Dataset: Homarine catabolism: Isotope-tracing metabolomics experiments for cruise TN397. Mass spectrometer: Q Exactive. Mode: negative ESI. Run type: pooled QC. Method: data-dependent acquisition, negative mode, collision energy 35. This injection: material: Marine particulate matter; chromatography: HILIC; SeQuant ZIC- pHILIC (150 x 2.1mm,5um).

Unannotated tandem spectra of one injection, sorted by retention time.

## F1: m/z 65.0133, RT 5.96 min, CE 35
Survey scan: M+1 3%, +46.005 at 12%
mz I(rel)
65.013 999
64.005 49

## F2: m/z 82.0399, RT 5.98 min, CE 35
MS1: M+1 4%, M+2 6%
mz I(rel)
82.040 999
66.009 178
65.997 57
55.946 27

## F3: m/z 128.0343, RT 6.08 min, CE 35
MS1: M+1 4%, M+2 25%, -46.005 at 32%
mz I(rel)
128.034 999
79.956 35
123.941 35
119.268 34
52.815 33
65.363 30
50.398 29

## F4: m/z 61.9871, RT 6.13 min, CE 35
mz I(rel)
61.987 999
61.995 157
61.962 6

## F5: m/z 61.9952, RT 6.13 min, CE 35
mz I(rel)
61.987 999
61.995 157

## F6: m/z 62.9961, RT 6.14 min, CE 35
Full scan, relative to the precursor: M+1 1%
mz I(rel)
62.996 999

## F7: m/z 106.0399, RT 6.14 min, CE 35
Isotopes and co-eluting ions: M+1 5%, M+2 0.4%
mz I(rel)
106.040 999
65.013 179
64.018 150
79.029 12

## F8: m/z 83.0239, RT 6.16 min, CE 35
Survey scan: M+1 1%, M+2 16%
mz I(rel)
83.024 999
65.013 16
68.000 16
66.958 8
59.039 7
70.981 7

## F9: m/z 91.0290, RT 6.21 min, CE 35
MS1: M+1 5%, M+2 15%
mz I(rel)
91.029 999
50.002 393
74.990 244
64.018 75
59.013 62
65.013 30
64.006 26
59.966 23
75.961 13
68.066 10

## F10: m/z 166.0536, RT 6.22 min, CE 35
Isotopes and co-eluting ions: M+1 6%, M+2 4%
mz I(rel)
166.054 999
79.956 510
80.964 43

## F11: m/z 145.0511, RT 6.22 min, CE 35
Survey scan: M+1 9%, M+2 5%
mz I(rel)
118.040 999
145.051 559
72.060 178
60.013 152

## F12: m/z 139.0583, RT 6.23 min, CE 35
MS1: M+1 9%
mz I(rel)
93.056 999
92.049 801
67.031 292
72.939 287
65.886 283
95.068 280

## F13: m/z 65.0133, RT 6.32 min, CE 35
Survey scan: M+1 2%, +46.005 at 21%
mz I(rel)
65.013 999
54.998 5
58.050 5

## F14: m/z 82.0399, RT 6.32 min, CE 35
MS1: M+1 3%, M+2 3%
mz I(rel)
82.040 999
66.009 144
65.997 57
67.895 29
63.962 28

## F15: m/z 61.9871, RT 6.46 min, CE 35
mz I(rel)
61.987 999
61.995 181

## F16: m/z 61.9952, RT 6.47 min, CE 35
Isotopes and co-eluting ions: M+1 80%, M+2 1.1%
mz I(rel)
61.987 999
61.995 174

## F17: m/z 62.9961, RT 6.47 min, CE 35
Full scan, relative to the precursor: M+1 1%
mz I(rel)
62.996 999

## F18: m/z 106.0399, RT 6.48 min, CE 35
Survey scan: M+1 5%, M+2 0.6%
mz I(rel)
106.040 999
65.013 164
64.018 127
79.029 13

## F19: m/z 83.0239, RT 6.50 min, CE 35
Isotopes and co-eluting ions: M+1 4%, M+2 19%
mz I(rel)
83.024 999
65.013 28
68.000 23
63.942 11

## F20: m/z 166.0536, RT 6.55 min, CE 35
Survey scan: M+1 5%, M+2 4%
mz I(rel)
166.054 999
79.956 499
80.964 44

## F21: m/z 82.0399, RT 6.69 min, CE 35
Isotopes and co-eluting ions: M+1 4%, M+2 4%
mz I(rel)
82.040 999
66.009 185
65.997 84

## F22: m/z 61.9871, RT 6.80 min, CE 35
mz I(rel)
61.987 999
61.995 184

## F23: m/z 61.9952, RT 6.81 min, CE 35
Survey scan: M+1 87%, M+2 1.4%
mz I(rel)
61.987 999
61.995 182

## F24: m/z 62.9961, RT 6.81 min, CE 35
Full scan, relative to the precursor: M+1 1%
mz I(rel)
62.996 999
57.063 6

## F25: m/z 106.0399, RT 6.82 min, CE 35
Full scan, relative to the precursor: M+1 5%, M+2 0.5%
mz I(rel)
106.040 999
65.013 163
64.018 129
79.029 17
66.027 6

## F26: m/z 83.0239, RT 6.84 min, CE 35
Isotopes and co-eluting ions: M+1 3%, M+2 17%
mz I(rel)
83.024 999
68.000 20
65.997 13
65.013 12
50.976 12

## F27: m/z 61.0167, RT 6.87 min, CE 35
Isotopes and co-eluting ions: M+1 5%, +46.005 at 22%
mz I(rel)
60.992 999
61.017 8

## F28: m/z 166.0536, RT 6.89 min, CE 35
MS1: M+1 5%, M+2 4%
mz I(rel)
166.054 999
79.956 516
80.964 44

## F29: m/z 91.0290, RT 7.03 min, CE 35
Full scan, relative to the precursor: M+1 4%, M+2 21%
mz I(rel)
91.029 999
50.002 457
74.990 413
64.018 77
59.966 40
64.006 26
62.060 18

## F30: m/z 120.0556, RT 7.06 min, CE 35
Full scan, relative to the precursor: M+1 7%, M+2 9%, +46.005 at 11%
mz I(rel)
120.056 999
79.029 44
110.107 29
84.077 29
104.079 28
55.031 28
90.983 28
54.066 27

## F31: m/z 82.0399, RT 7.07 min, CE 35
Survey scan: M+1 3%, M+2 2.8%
mz I(rel)
82.040 999
66.009 181
55.891 26
64.018 26

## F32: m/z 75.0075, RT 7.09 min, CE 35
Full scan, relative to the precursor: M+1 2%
mz I(rel)
75.008 999
72.992 50
59.966 49
65.645 19
53.371 18
72.113 17
72.872 16
58.705 16
50.102 16
50.411 15

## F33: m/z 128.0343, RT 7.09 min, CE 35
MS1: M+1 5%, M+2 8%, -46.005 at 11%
mz I(rel)
128.034 999
82.029 24
105.565 14
117.223 14
68.360 14
98.861 13
59.445 13
72.778 13

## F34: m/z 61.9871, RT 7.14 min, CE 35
mz I(rel)
61.987 999
61.995 216
61.962 5

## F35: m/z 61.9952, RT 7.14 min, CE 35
mz I(rel)
61.987 999
61.995 216
61.961 6

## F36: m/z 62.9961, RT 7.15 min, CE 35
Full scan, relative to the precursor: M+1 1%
mz I(rel)
62.996 999
62.970 7

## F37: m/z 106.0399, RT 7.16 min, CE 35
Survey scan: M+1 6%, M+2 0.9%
mz I(rel)
106.040 999
65.013 185
64.018 140
79.029 11
80.005 6
79.893 6

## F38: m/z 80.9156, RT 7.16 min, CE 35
mz I(rel)
80.916 999
65.013 12

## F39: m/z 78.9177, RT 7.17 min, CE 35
mz I(rel)
78.918 999
64.005 5

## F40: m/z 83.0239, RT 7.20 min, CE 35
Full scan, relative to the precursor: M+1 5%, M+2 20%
mz I(rel)
83.024 999
65.013 26
65.884 14
65.886 13

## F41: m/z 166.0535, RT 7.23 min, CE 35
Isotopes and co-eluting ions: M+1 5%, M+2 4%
mz I(rel)
166.054 999
79.956 534
80.964 48

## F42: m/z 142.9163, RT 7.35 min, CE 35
mz I(rel)
112.059 999
116.837 927
60.931 904
58.901 876
124.034 858

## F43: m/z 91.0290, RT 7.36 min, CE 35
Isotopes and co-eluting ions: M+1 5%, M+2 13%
mz I(rel)
91.029 999
50.002 405
74.990 248
64.018 63
59.966 30
65.013 21
65.960 14
60.893 13
76.929 13

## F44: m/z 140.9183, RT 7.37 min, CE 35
mz I(rel)
99.055 999
72.792 652
73.712 624
107.861 622
83.611 615
68.670 613
123.609 584
72.014 571
74.818 556
70.467 547

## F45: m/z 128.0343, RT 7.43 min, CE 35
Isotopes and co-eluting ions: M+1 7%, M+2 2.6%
mz I(rel)
128.034 999
82.029 36
68.801 16
68.157 15
51.201 14
95.709 14
60.641 14
58.787 13
60.429 13
85.998 13

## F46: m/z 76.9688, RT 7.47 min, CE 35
mz I(rel)
76.969 999
59.966 39
59.984 18

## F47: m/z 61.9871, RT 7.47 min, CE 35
mz I(rel)
61.987 999
61.995 309
61.962 7

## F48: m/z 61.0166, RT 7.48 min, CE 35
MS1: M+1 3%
mz I(rel)
60.992 999
60.967 5

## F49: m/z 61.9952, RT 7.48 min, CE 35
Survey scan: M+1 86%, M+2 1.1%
mz I(rel)
61.987 999
61.995 298

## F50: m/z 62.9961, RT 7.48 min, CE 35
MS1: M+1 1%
mz I(rel)
62.996 999
62.970 9

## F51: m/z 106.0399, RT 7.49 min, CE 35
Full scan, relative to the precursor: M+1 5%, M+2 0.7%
mz I(rel)
106.040 999
65.013 170
64.018 133
79.029 14
101.960 9

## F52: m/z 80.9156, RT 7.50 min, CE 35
mz I(rel)
80.916 999

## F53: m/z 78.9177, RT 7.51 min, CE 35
mz I(rel)
78.918 999

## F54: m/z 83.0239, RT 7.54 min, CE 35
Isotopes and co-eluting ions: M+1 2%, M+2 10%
mz I(rel)
83.024 999
68.000 20
66.958 11
65.013 11
77.879 7
55.053 7

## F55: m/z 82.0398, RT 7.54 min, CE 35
mz I(rel)
82.040 999
66.009 181
65.997 29
72.931 22
59.996 20

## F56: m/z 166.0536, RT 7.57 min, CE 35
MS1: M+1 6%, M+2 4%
mz I(rel)
166.054 999
79.956 492
80.964 51

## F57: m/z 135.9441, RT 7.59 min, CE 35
mz I(rel)
109.941 999
135.944 426

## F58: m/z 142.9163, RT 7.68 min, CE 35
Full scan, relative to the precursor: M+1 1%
mz I(rel)
125.461 999
119.869 971
123.652 963
126.535 936
81.743 886
98.406 884
85.671 858
65.891 834
82.532 828
128.387 819

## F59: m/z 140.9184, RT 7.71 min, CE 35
mz I(rel)
131.584 999
84.782 912
87.725 818
136.314 790
102.361 774
79.847 766
53.934 757
102.137 728
69.544 702

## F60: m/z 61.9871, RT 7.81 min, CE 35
mz I(rel)
61.987 999
61.995 347
